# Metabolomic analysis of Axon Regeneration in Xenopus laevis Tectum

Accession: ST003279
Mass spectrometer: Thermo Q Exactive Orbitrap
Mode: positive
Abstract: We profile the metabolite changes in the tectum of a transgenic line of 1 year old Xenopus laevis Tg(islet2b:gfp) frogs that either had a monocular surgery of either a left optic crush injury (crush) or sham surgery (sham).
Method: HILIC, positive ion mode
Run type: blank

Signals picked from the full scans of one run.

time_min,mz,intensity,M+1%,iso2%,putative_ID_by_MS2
13.88,279.092,6.0e5,17,2,
13.92,352.181,5.5e5,-,-,
13.93,104.107,2.8e6,-,-,
13.93,74.097,1.4e6,-,-,
13.95,104.107,1.0e6,-,-,
14.00,284.330,3.3e6,20,2,C19H42N+
14.00,113.107,7.6e5,8,-,
14.00,298.309,6.7e5,20,2,
14.00,279.092,6.4e5,19,2,
14.00,352.181,6.0e5,23,-,
14.02,104.107,8.8e6,6,-,
14.02,74.097,3.6e6,-,-,
14.02,105.042,5.2e5,-,-,
14.04,74.097,3.9e6,0,-,
14.06,104.107,1.1e7,0,-,
14.06,74.097,4.2e6,0,-,
14.06,86.097,1.8e6,6,-,
14.06,102.091,1.4e6,5,1,
14.06,88.112,9.3e5,5,-,
14.06,113.107,5.6e5,-,-,
14.10,74.097,1.7e6,-,-,
14.14,104.107,1.9e6,-,-,
14.16,104.107,1.0e7,5,-,
14.16,284.330,1.6e6,20,-,
14.16,113.107,7.3e5,7,-,
14.20,104.107,6.8e6,-,-,
14.20,74.097,2.4e6,-,-,
14.20,102.091,8.9e5,-,-,
14.27,104.107,1.2e7,-,-,
14.27,74.097,5.2e6,5,-,
14.32,104.107,6.0e6,5,-,
14.32,74.097,2.7e6,-,-,
14.32,102.091,8.0e5,-,-,
14.32,105.042,5.5e5,7,-,
14.33,284.330,4.4e6,20,2,
14.33,113.107,1.5e6,7,-,
14.33,298.309,8.1e5,20,2,
14.33,279.092,7.0e5,18,2,
14.33,352.181,6.5e5,24,2,
14.33,332.330,5.9e5,24,3,
14.33,282.314,5.4e5,21,6,
14.33,146.117,5.3e5,7,3,
14.33,273.166,5.1e5,13,-,
14.38,104.107,4.4e6,-,-,
14.47,104.107,2.2e6,0,-,
14.47,74.097,1.8e6,-,-,
14.47,86.097,8.1e5,11,-,
14.49,284.330,3.8e6,20,2,C19H42N+
14.49,113.107,1.7e6,7,-,
14.49,298.309,7.3e5,20,2,
14.49,352.181,6.8e5,23,-,
14.49,332.330,5.2e5,25,3,
14.51,279.092,7.7e5,20,2,
14.54,104.107,5.8e6,11,-,
14.55,74.097,3.7e6,5,-,
14.55,86.097,2.1e6,5,-,
14.55,102.091,1.5e6,5,1,
14.55,88.112,9.6e5,5,-,
14.57,74.097,6.2e5,-,-,
14.59,113.107,1.4e6,-,-,
14.64,104.107,6.8e6,0,-,
14.64,74.097,2.9e6,8,-,
14.64,284.330,2.9e6,21,2,
14.64,113.107,1.8e6,8,-,
14.64,279.092,5.0e5,18,-,
14.65,104.107,1.6e7,0,-,
14.65,74.097,5.0e6,5,-,
14.65,88.112,1.3e6,-,-,
14.65,105.110,8.6e5,3,-,
14.65,111.092,6.1e5,5,-,
14.72,74.097,1.3e6,-,-,
14.73,104.107,1.9e6,8,1,
14.76,104.107,6.8e6,2,-,
14.76,74.097,2.9e6,-,-,
14.76,113.107,1.4e6,-,-,
14.77,104.107,3.1e6,-,-,
14.79,74.097,1.7e6,-,-,
14.83,104.107,2.1e7,0,-,
14.83,74.097,5.2e6,5,-,
14.83,111.092,8.7e5,7,-,
14.86,74.097,1.1e6,-,-,
14.88,284.330,3.5e6,20,2,C19H42N+
14.88,113.107,2.4e6,0,-,
14.88,279.092,7.6e5,19,2,
14.88,352.181,7.0e5,23,3,
14.88,298.309,6.4e5,19,-,
14.88,332.330,5.1e5,24,3,
14.88,146.117,5.0e5,8,3,
14.89,104.107,3.1e6,-,-,
14.89,74.097,1.8e6,-,-,
14.92,104.107,2.7e6,-,-,
14.92,74.097,1.3e6,-,-,
14.94,113.107,5.8e5,-,-,
